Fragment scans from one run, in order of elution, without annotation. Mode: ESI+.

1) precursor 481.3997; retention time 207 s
**big peaks (above 50% of base peak)** 481.3981
**mid-size peaks (15-50%)** 464.4065 / 88.1135
**small peaks (below 15%)** 89.1139 / 59.0656

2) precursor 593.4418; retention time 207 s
**big peaks (above 50% of base peak)** 593.4349
**mid-size peaks (15-50%)** 584.9263
**small peaks (below 15%)** 533.2067 / 506.2933 / 458.7996 / 385.3648 / 353.2180 / 341.3298 / 221.1345 / 177.1153 / 175.1006 / 133.1007 / 133.0870 / 89.0612

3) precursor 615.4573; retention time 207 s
**big peaks (above 50% of base peak)** 615.4528
**mid-size peaks (15-50%)** 606.9401
**small peaks (below 15%)** 613.5018 / 613.4576 / 607.4700 / 607.4414 / 480.8001 / 472.2884 / 353.2192 / 341.3376 / 221.1402 / 177.1107 / 133.0856 / 89.0612

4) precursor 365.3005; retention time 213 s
**big peaks (above 50% of base peak)** 347.3143 / 323.2065 / 282.1756 / 282.1441 / 281.1967 / 278.1808 / 264.1369 / 244.9129 / 236.1334 / 222.1302 / 221.1375 / 203.0557 / 199.0116 / 157.1016

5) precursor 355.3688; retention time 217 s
**big peaks (above 50% of base peak)** 338.3376 / 295.1912 / 199.0733 / 141.0600
**mid-size peaks (15-50%)** 295.0215 / 216.8873 / 154.0833 / 100.1131 / 88.1153
**small peaks (below 15%)** 102.0978 / 60.0845 / 59.0572

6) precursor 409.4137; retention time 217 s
**big peaks (above 50% of base peak)** 392.2857 / 149.0232
**mid-size peaks (15-50%)** 167.0332 / 150.0273
**small peaks (below 15%)** 280.1621 / 262.1510 / 168.0371 / 121.0257 / 113.1339 / 100.1124 / 71.0885

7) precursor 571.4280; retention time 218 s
**big peaks (above 50% of base peak)** 413.2635 / 286.3087
**mid-size peaks (15-50%)** 562.9242
**small peaks (below 15%)** 511.2768 / 445.9929 / 433.1902 / 387.1940 / 301.1341 / 287.3201 / 184.0730 / 177.1086 / 133.0822 / 117.0931 / 89.0630

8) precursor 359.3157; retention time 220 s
**big peaks (above 50% of base peak)** 342.0946 / 341.2985
**small peaks (below 15%)** 341.0087 / 299.3118 / 299.0310 / 267.2835 / 267.2570 / 123.1213 / 109.1027 / 97.1017 / 81.0713

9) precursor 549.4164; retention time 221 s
**big peaks (above 50% of base peak)** 489.2495 / 317.1022
**mid-size peaks (15-50%)** 204.9822
**small peaks (below 15%)** 507.2694 / 377.1368 / 377.1200 / 335.1011 / 273.1186 / 160.9911

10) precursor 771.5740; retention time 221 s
**big peaks (above 50% of base peak)** 413.2638
**small peaks (below 15%)** 753.5208 / 753.4904 / 630.4760 / 612.4647 / 381.3010 / 184.0726

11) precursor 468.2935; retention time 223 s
**big peaks (above 50% of base peak)** 468.2882 / 451.4123 / 283.1777
**mid-size peaks (15-50%)** 450.3874 / 408.3476 / 177.1112 / 133.0847 / 89.0601 / 88.1101
**small peaks (below 15%)** 451.3784 / 451.3487 / 438.2504 / 433.4068 / 433.3682

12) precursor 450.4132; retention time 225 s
**big peaks (above 50% of base peak)** 347.3164 / 59.0635
**mid-size peaks (15-50%)** 450.4151 / 433.3886
**small peaks (below 15%)** 433.3655 / 433.2096 / 391.2793 / 151.0942 / 133.0873 / 60.0828 / 60.0670

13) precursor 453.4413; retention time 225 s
**big peaks (above 50% of base peak)** 453.4376
**mid-size peaks (15-50%)** 436.3640 / 436.2336 / 393.1943 / 393.1701 / 352.1951 / 333.1296 / 59.0637
**small peaks (below 15%)** 408.3869 / 391.3856 / 366.2169 / 366.1864 / 240.1496 / 88.1142

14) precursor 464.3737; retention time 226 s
**big peaks (above 50% of base peak)** 464.3788
**mid-size peaks (15-50%)** 423.3264 / 74.0986
**small peaks (below 15%)** 447.4030 / 447.1150 / 429.3072 / 377.2115 / 283.8947 / 184.0683 / 171.1379 / 149.0249 / 125.0029 / 88.1129 / 86.0977

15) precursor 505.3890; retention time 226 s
**big peaks (above 50% of base peak)** 496.8666 / 445.2725 / 400.9835 / 338.9900 / 115.0871
**mid-size peaks (15-50%)** 464.2835 / 447.3851 / 445.3052 / 445.2516 / 313.2741 / 133.0854 / 115.0949 / 114.0940 / 59.0620

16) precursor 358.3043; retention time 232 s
**big peaks (above 50% of base peak)** 358.3073 / 341.0930
**mid-size peaks (15-50%)** 256.9646
**small peaks (below 15%)** 341.3582 / 298.3118 / 174.0415 / 152.0617

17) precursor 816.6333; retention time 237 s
**big peaks (above 50% of base peak)** 816.6356
**mid-size peaks (15-50%)** 798.5299
**small peaks (below 15%)** 799.6104 / 780.5136 / 737.4717 / 675.5114 / 657.5063 / 639.4955 / 517.3879 / 341.3043 / 185.0759 / 184.0729 / 177.1122 / 133.0858

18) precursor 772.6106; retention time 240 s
**big peaks (above 50% of base peak)** 772.6112
**mid-size peaks (15-50%)** 754.5006 / 631.4937
**small peaks (below 15%)** 755.5847 / 736.4863 / 654.4108 / 613.4804 / 531.4037 / 491.3769 / 313.2724 / 293.2109 / 184.0731 / 177.1120 / 133.0853

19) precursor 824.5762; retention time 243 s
**big peaks (above 50% of base peak)** 824.5737
**small peaks (below 15%)** 806.5668 / 806.5256 / 806.4846 / 788.5410 / 665.5181 / 639.4826 / 386.2752 / 184.0726

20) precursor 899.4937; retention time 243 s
**big peaks (above 50% of base peak)** 891.3811 / 891.3533
**mid-size peaks (15-50%)** 892.3955 / 892.3527
**small peaks (below 15%)** 899.4931 / 892.3220 / 881.5648 / 184.0720

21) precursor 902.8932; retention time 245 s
**big peaks (above 50% of base peak)** 886.3654
**mid-size peaks (15-50%)** 885.3631
**small peaks (below 15%)** 808.3213 / 807.3165 / 768.2886 / 767.2855

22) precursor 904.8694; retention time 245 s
**big peaks (above 50% of base peak)** 888.3730 / 887.3704
**mid-size peaks (15-50%)** 885.3601
**small peaks (below 15%)** 904.8623 / 886.3734 / 809.3218 / 769.2932

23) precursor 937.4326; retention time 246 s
**big peaks (above 50% of base peak)** 902.3812 / 885.3624
**mid-size peaks (15-50%)** 937.4208 / 886.3691
**small peaks (below 15%)** 908.3434 / 903.3809 / 902.4208 / 886.3850 / 877.3992 / 767.2739 / 649.2159 / 547.4731 / 547.4005 / 413.2708

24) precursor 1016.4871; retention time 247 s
**big peaks (above 50% of base peak)** 1016.4980
**mid-size peaks (15-50%)** 132.1381
**small peaks (below 15%)** 998.6542 / 985.9452 / 956.4691 / 956.4080 / 931.5283 / 907.3632 / 844.4853 / 626.4267 / 132.1128 / 86.0961

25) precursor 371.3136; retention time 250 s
**big peaks (above 50% of base peak)** 371.3129 / 129.0538
**mid-size peaks (15-50%)** 354.3347 / 259.1920 / 241.1814 / 147.0670 / 111.0425 / 101.0600 / 88.1138 / 59.0642
**small peaks (below 15%)** 354.3495 / 312.2911 / 284.2016 / 267.0213

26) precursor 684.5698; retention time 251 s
**big peaks (above 50% of base peak)** 667.5287
**mid-size peaks (15-50%)** 666.4376 / 649.5115 / 626.4311 / 385.3710 / 294.1919
**small peaks (below 15%)** 682.3876 / 649.4683 / 415.2466 / 413.2681 / 341.3421 / 341.0226 / 177.1150 / 133.0853

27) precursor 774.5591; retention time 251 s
**big peaks (above 50% of base peak)** 774.5529
**mid-size peaks (15-50%)** 756.5472
**small peaks (below 15%)** 738.4952 / 714.4137 / 633.5114 / 633.4948 / 633.4665 / 633.4394 / 615.4920 / 615.4622 / 533.4297 / 413.2594 / 384.2841 / 184.0730

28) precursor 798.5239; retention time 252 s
**big peaks (above 50% of base peak)** 798.5268 / 391.2823
**mid-size peaks (15-50%)** 780.5181 / 149.0231
**small peaks (below 15%)** 762.4974 / 657.5051 / 639.4905 / 408.3121 / 279.1584 / 261.1476 / 184.0715 / 167.0333

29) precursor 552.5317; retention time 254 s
**big peaks (above 50% of base peak)** 552.5355 / 535.4737
**mid-size peaks (15-50%)** 535.4428 / 283.1796 / 184.0760 / 89.0631 / 88.1137
**small peaks (below 15%)** 535.4311 / 534.3967 / 517.4654 / 396.2328 / 177.1212 / 129.1359 / 102.1273

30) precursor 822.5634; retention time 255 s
**big peaks (above 50% of base peak)** 822.5563
**mid-size peaks (15-50%)** 804.5503
**small peaks (below 15%)** 681.5107 / 184.0734

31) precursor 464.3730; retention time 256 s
**big peaks (above 50% of base peak)** 464.3698
**mid-size peaks (15-50%)** 74.0982
**small peaks (below 15%)** 447.3835 / 431.0958 / 423.3296 / 411.3085 / 391.2817 / 341.0146 / 279.1536 / 149.0203 / 88.1144

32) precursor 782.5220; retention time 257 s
**big peaks (above 50% of base peak)** 764.5184 / 184.0735
**mid-size peaks (15-50%)** 723.4883 / 641.5052
**small peaks (below 15%)** 746.5032 / 739.4458 / 722.6015 / 684.5480 / 641.4565 / 623.4948 / 599.4802 / 597.4696 / 577.5179 / 413.2738

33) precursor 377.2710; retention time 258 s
**big peaks (above 50% of base peak)** 377.2726 / 256.9637
**small peaks (below 15%)** 317.0204 / 167.0362 / 154.9307 / 149.0236 / 98.9762

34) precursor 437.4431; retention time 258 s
**big peaks (above 50% of base peak)** 377.2716
**mid-size peaks (15-50%)** 392.2888 / 149.0229
**small peaks (below 15%)** 437.4461 / 377.3351 / 280.1629 / 167.0320 / 150.0238 / 100.1125 / 88.1143

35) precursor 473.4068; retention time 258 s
**big peaks (above 50% of base peak)** 413.2654
**mid-size peaks (15-50%)** 473.4047
**small peaks (below 15%)** 415.2833 / 377.2704 / 59.0667 / 59.0600

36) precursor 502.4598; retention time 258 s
**big peaks (above 50% of base peak)** 502.4668 / 88.1125
**mid-size peaks (15-50%)** 485.3427
**small peaks (below 15%)** 414.2974 / 361.2832 / 198.9720 / 100.1088

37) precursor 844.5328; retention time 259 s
**big peaks (above 50% of base peak)** 844.5406
**mid-size peaks (15-50%)** 785.4651 / 661.4747
**small peaks (below 15%)** 826.5998 / 826.5279 / 786.5970 / 641.5088 / 341.3098 / 184.0730

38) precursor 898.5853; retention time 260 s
**big peaks (above 50% of base peak)** 898.5877
**small peaks (below 15%)** 881.5318 / 881.5052 / 880.5536 / 840.5756 / 840.5332 / 839.5064 / 838.4823 / 813.5490 / 621.4819 / 385.2704 / 184.0719

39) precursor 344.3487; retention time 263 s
**big peaks (above 50% of base peak)** 344.3500 / 327.0756
**mid-size peaks (15-50%)** 327.0060
**small peaks (below 15%)** 327.2109 / 250.9986 / 215.0256 / 174.9911 / 153.0705 / 152.0634 / 98.9838

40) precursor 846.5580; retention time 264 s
**big peaks (above 50% of base peak)** 846.5550
**mid-size peaks (15-50%)** 787.4910
**small peaks (below 15%)** 828.5400 / 828.4908 / 788.5557 / 788.5359 / 787.4503 / 786.4572 / 705.5070 / 705.4917 / 663.4902 / 547.3601 / 184.0732

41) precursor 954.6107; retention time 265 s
**big peaks (above 50% of base peak)** 954.6152
**small peaks (below 15%)** 936.5751 / 924.4211 / 923.4279 / 896.4950 / 894.5148 / 820.3682 / 815.5888 / 600.5107 / 88.1125

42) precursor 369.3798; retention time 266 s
**big peaks (above 50% of base peak)** 369.3844 / 324.3249
**small peaks (below 15%)** 352.3250 / 338.3433 / 327.0720 / 310.2737 / 286.1525 / 197.1416 / 71.0870 / 59.0577

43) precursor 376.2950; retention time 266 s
**big peaks (above 50% of base peak)** 376.2950
**mid-size peaks (15-50%)** 359.3127
**small peaks (below 15%)** 374.2610 / 341.3368 / 341.3042 / 316.0051 / 256.9708 / 255.9585 / 123.0713 / 88.1117

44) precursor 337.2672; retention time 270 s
**big peaks (above 50% of base peak)** 337.2659
**mid-size peaks (15-50%)** 279.1027 / 254.1434 / 250.2234 / 236.1429 / 212.0972 / 201.0412 / 88.1155 / 84.0859
**small peaks (below 15%)** 241.1981 / 83.0634 / 81.0803 / 67.0565 / 59.0657

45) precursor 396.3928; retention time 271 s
**big peaks (above 50% of base peak)** 396.3931 / 59.0634
**mid-size peaks (15-50%)** 338.3409

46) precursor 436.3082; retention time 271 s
**big peaks (above 50% of base peak)** 376.2892 / 149.0223
**mid-size peaks (15-50%)** 391.2856 / 374.2724
**small peaks (below 15%)** 419.3929 / 419.3167 / 418.3441 / 279.1655 / 222.1174 / 167.0319

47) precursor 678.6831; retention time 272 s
**big peaks (above 50% of base peak)** 678.6833 / 340.3470 / 339.3431
**mid-size peaks (15-50%)** 341.3536
**small peaks (below 15%)** 341.1007 / 338.3553 / 338.3352 / 324.3226 / 323.3274 / 323.3128 / 322.3147 / 305.3049 / 304.3020 / 136.1363

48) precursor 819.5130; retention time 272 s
**big peaks (above 50% of base peak)** 819.5219
**mid-size peaks (15-50%)** 429.2419 / 385.2766 / 337.2723 / 184.0723
**small peaks (below 15%)** 801.5908 / 801.5218 / 801.4771 / 783.5004 / 760.4545 / 647.4926 / 636.4652 / 337.2943 / 185.0775

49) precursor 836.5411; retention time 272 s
**big peaks (above 50% of base peak)** 836.5370 / 385.2717 / 337.2730
**mid-size peaks (15-50%)** 819.5106 / 801.5031
**small peaks (below 15%)** 783.4943 / 647.4868 / 361.2754

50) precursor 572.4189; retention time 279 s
**big peaks (above 50% of base peak)** 572.4205
**small peaks (below 15%)** 473.3333 / 473.3127 / 414.2611 / 413.2605 / 361.1957 / 182.1665 / 100.1103

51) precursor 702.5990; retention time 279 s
**big peaks (above 50% of base peak)** 355.0630 / 184.0732 / 149.0208
**mid-size peaks (15-50%)** 561.4446 / 429.0808 / 391.2725 / 371.1069 / 355.0731 / 312.3203 / 281.0416 / 279.1585 / 185.0820
**small peaks (below 15%)** 371.0801 / 364.2601

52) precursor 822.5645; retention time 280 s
**big peaks (above 50% of base peak)** 822.5552
**mid-size peaks (15-50%)** 804.5466
**small peaks (below 15%)** 819.9393 / 763.4867 / 681.5075 / 663.4921 / 639.4943 / 184.0728

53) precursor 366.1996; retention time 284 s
**big peaks (above 50% of base peak)** 279.0928
**mid-size peaks (15-50%)** 366.2001 / 88.1136
**small peaks (below 15%)** 324.1493 / 284.2864 / 279.1166 / 223.1111 / 201.0489 / 201.0408 / 59.0605

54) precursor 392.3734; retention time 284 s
**big peaks (above 50% of base peak)** 150.0269 / 149.0235
**small peaks (below 15%)** 280.1631 / 279.1568 / 168.0369 / 167.0340 / 71.0879

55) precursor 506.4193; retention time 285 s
**big peaks (above 50% of base peak)** 506.4203 / 88.1133
**small peaks (below 15%)** 489.3098 / 433.3776 / 433.2627 / 433.2422 / 377.1842 / 321.1228

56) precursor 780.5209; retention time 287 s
**big peaks (above 50% of base peak)** 780.5216 / 682.5567
**mid-size peaks (15-50%)** 700.5706 / 639.4931 / 520.5086
**small peaks (below 15%)** 762.5079 / 721.4828 / 621.4866 / 538.5151 / 502.4975 / 264.2682 / 184.0732

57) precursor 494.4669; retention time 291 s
**big peaks (above 50% of base peak)** 494.4679
**mid-size peaks (15-50%)** 102.1283 / 59.0634
**small peaks (below 15%)** 477.3650 / 477.2612 / 459.4284 / 453.3542 / 436.3083 / 407.2407 / 128.0773 / 103.1310 / 100.1137 / 88.1135 / 60.0836

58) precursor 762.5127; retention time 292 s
**big peaks (above 50% of base peak)** 762.5062
**mid-size peaks (15-50%)** 573.4828
**small peaks (below 15%)** 745.5156 / 745.4873 / 744.5167 / 744.4845 / 704.4545 / 701.4521 / 682.5705 / 682.5429 / 621.4777 / 399.2515 / 184.0721

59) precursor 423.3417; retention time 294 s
**big peaks (above 50% of base peak)** 423.3381
**small peaks (below 15%)** 373.3158 / 367.1930 / 363.2834 / 340.1464 / 335.2457 / 324.3170 / 324.2254 / 293.2115 / 287.9641 / 177.0929 / 177.0797 / 165.0894 / 151.0726

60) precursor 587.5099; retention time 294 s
**big peaks (above 50% of base peak)** 587.5088 / 250.1774

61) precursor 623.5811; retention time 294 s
**big peaks (above 50% of base peak)** 623.5817
**mid-size peaks (15-50%)** 547.5203 / 286.2501
**small peaks (below 15%)** 621.5901 / 605.5633 / 563.3829 / 530.4872 / 239.2395 / 227.2184 / 210.1852 / 145.1017 / 59.0628

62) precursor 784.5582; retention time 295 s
**big peaks (above 50% of base peak)** 599.4968 / 184.0727
**mid-size peaks (15-50%)** 766.5453 / 643.4896 / 598.4866
**small peaks (below 15%)** 625.5109 / 597.4925 / 375.2542 / 313.2763

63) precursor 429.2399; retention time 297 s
**big peaks (above 50% of base peak)** 429.2365
**small peaks (below 15%)** 394.3903 / 165.0965 / 103.1339 / 102.1291 / 89.1157

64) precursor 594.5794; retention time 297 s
**big peaks (above 50% of base peak)** 397.3857 / 373.2966 / 184.0693 / 88.1140
**mid-size peaks (15-50%)** 592.5801 / 576.4317 / 559.4944 / 538.3827 / 355.0737 / 302.2120 / 187.0254 / 132.1355 / 125.0057
**small peaks (below 15%)** 576.4639

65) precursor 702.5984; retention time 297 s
**big peaks (above 50% of base peak)** 312.3251 / 184.0720
**small peaks (below 15%)** 185.0782

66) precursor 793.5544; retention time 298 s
**big peaks (above 50% of base peak)** 184.0738
**mid-size peaks (15-50%)** 735.5778 / 733.4304 / 652.5152 / 621.4877 / 621.4711 / 599.5167 / 413.2693 / 194.9993 / 185.0777
**small peaks (below 15%)** 735.5418 / 734.4130 / 733.4609

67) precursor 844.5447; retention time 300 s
**big peaks (above 50% of base peak)** 844.5356
**small peaks (below 15%)** 826.5944 / 786.6013 / 785.4608 / 703.4776 / 671.5055 / 661.5245 / 661.4729 / 649.5287 / 649.5103 / 506.2370 / 505.2314 / 184.0743

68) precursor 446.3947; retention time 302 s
**big peaks (above 50% of base peak)** 446.3975 / 428.3856
**small peaks (below 15%)** 428.3482 / 427.0199 / 418.3770 / 413.3602 / 410.3426 / 290.2863 / 140.0750 / 139.0962

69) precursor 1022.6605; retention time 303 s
**big peaks (above 50% of base peak)** 1022.6572
**mid-size peaks (15-50%)** 1004.6434 / 518.4891
**small peaks (below 15%)** 1004.5910 / 964.6039 / 860.6210 / 860.5750 / 842.5965 / 698.5533 / 680.5382 / 536.5046 / 262.2529

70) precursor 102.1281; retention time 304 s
**big peaks (above 50% of base peak)** 102.1297
**mid-size peaks (15-50%)** 60.0846 / 60.0480
**small peaks (below 15%)** 58.0682

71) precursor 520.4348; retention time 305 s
**big peaks (above 50% of base peak)** 520.4313 / 503.3258 / 88.1130
**mid-size peaks (15-50%)** 391.2073
**small peaks (below 15%)** 447.4045 / 447.2642 / 371.1056 / 297.0896 / 281.0448 / 251.0513 / 123.1141 / 102.1226 / 88.0738

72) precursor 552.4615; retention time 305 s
**big peaks (above 50% of base peak)** 552.4619
**small peaks (below 15%)** 534.4593 / 534.4479 / 499.4555 / 298.3218 / 298.3023 / 181.1130 / 100.1105 / 88.1182

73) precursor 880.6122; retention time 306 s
**big peaks (above 50% of base peak)** 822.5641
**mid-size peaks (15-50%)** 603.5188 / 490.3853
**small peaks (below 15%)** 863.6099 / 863.5846 / 863.5436 / 862.6008 / 845.6021 / 844.5096 / 602.5079 / 601.5052 / 599.4969 / 519.5011 / 184.0726

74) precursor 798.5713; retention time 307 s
**big peaks (above 50% of base peak)** 391.2843
**mid-size peaks (15-50%)** 780.5505 / 184.0721 / 149.0232
**small peaks (below 15%)** 711.4358 / 657.5131 / 623.5222 / 615.4310 / 613.5158 / 599.5046 / 408.3075 / 279.1539 / 261.1492 / 167.0317

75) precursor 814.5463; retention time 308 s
**big peaks (above 50% of base peak)** 814.5500
**mid-size peaks (15-50%)** 625.5133
**small peaks (below 15%)** 797.5361 / 797.5169 / 796.5547 / 796.5251 / 755.4951 / 673.5654 / 671.4987 / 624.4960 / 537.4918 / 361.2685 / 339.2884 / 184.0731

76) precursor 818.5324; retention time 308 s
**big peaks (above 50% of base peak)** 800.5766 / 784.5831 / 623.5045 / 184.0723
**small peaks (below 15%)** 801.5176 / 800.6498 / 782.5659 / 760.5737 / 759.4415 / 730.4984 / 646.4909 / 632.5109 / 621.4932 / 578.3959

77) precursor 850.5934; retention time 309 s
**big peaks (above 50% of base peak)** 850.5872
**mid-size peaks (15-50%)** 832.5760
**small peaks (below 15%)** 792.5692 / 791.5015 / 184.0738

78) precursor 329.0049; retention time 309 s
**big peaks (above 50% of base peak)** 329.0068 / 98.9847
**mid-size peaks (15-50%)** 252.9910 / 176.9920 / 174.9913
**small peaks (below 15%)** 253.0086 / 88.1135 / 80.9748 / 59.0744

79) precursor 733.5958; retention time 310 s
**big peaks (above 50% of base peak)** 675.5412
**mid-size peaks (15-50%)** 184.0736
**small peaks (below 15%)** 733.5854 / 592.5114

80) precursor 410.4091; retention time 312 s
**big peaks (above 50% of base peak)** 410.4110 / 393.2870 / 150.0259 / 149.0229
**mid-size peaks (15-50%)** 393.3725 / 393.3214 / 352.3511 / 281.1580 / 167.0318 / 151.0273 / 88.1141 / 59.0638
**small peaks (below 15%)** 169.0392 / 132.1378

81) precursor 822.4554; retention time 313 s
**big peaks (above 50% of base peak)** 822.4542 / 804.5534 / 735.4274 / 184.0734
**mid-size peaks (15-50%)** 343.1967
**small peaks (below 15%)** 763.4839 / 639.5007 / 639.4766 / 637.5029 / 623.5122 / 479.1898 / 431.1866

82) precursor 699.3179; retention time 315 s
**big peaks (above 50% of base peak)** 681.5591 / 681.5366 / 519.4898 / 184.0739
**mid-size peaks (15-50%)** 664.5223 / 537.5179
**small peaks (below 15%)** 263.2815 / 262.2456

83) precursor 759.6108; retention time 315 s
**big peaks (above 50% of base peak)** 701.5560
**mid-size peaks (15-50%)** 184.0726

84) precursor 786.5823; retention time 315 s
**big peaks (above 50% of base peak)** 601.5092
**mid-size peaks (15-50%)** 600.5032 / 184.0729
**small peaks (below 15%)** 728.5176 / 645.4877 / 599.5006 / 314.2745 / 313.2717

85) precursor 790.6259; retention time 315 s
**big peaks (above 50% of base peak)** 790.6190 / 601.5120
**mid-size peaks (15-50%)** 703.5642 / 649.5142 / 647.4991 / 184.0715
**small peaks (below 15%)** 773.5268 / 773.5056 / 772.5273 / 702.5535 / 605.5491 / 600.5065 / 496.3409 / 385.2693

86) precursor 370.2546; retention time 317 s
**big peaks (above 50% of base peak)** 370.2575
**mid-size peaks (15-50%)** 361.2508 / 262.2543 / 162.9449
**small peaks (below 15%)** 361.2845 / 353.2002 / 331.7121 / 311.2992 / 252.1488 / 222.0165 / 166.0629 / 118.9310 / 118.9179 / 69.0701

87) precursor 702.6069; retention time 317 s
**big peaks (above 50% of base peak)** 184.0730
**mid-size peaks (15-50%)** 185.0755
**small peaks (below 15%)** 700.3161 / 684.5482 / 124.9998

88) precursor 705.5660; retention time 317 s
**big peaks (above 50% of base peak)** 705.5655
**mid-size peaks (15-50%)** 184.0727
**small peaks (below 15%)** 702.5658 / 687.5596 / 564.4684 / 187.0793 / 186.0767 / 185.0766 / 125.0007

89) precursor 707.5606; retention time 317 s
**big peaks (above 50% of base peak)** 707.5651
**mid-size peaks (15-50%)** 648.4886 / 524.5000
**small peaks (below 15%)** 500.4782 / 494.4937 / 184.0688

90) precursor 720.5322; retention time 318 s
**big peaks (above 50% of base peak)** 720.5284
**small peaks (below 15%)** 691.4935 / 690.9951 / 680.4469 / 680.4247 / 636.3992 / 519.4945 / 518.4868 / 501.4859 / 500.4799 / 346.0161 / 280.2619 / 262.2539 / 184.0738

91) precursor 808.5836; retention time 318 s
**big peaks (above 50% of base peak)** 808.5786
**mid-size peaks (15-50%)** 790.5706 / 623.5009 / 184.0733

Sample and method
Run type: pooled QC
Study: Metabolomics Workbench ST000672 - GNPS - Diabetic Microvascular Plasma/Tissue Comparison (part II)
